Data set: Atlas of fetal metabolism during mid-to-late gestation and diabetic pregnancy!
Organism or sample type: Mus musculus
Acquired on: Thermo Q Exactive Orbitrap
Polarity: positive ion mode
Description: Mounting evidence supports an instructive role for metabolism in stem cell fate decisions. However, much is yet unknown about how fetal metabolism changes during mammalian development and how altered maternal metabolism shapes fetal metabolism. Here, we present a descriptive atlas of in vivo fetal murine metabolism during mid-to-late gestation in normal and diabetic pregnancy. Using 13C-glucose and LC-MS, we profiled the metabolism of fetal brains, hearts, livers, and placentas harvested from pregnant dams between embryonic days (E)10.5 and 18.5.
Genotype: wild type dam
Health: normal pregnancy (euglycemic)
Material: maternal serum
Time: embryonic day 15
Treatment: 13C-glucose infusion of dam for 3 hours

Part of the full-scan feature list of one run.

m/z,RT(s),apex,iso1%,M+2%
167.1537,11,2.8e4,-,-
91.0545,18,6.1e3,-,-
423.2470,28,4.6e3,-,-
262.2366,28,4.0e3,-,-
141.1270,31,4.2e3,-,-
255.0682,35,5.3e3,-,-
211.0663,38,5.9e3,-,-
212.0683,38,5.7e3,-,-
478.0264,38,5.1e3,-,-
359.1205,38,4.5e3,-,-
435.0375,38,4.1e3,-,-
210.1849,38,4.0e3,-,-
295.9715,41,4.7e3,-,-
212.1746,45,4.2e4,-,-
239.1280,45,5.5e3,-,-
338.8826,45,4.5e3,-,-
319.1649,48,4.7e3,-,-
134.0808,48,4.5e3,-,-
147.0759,48,4.3e3,-,-
424.3612,48,4.3e3,-,-
150.0757,48,3.9e3,-,-
262.1226,52,5.8e3,-,-
335.1562,52,5.8e3,-,-
201.1843,52,4.5e3,-,-
231.0498,52,4.1e3,-,-
227.1630,52,4.0e3,-,-
212.0145,55,4.4e4,-,-
382.0390,55,5.3e3,-,-
415.0297,55,4.4e3,-,-
645.1235,58,4.9e3,-,-
89.0712,58,4.9e3,-,-
211.1432,58,4.7e3,-,-
327.0766,58,4.2e3,-,-
167.0810,58,4.1e3,-,-
171.0896,62,8.7e3,-,-
234.0639,62,5.4e3,-,-
177.0854,62,5.2e3,-,-
251.1266,62,4.5e3,-,-
212.0620,65,5.5e4,-,-
212.1298,65,4.8e4,-,-
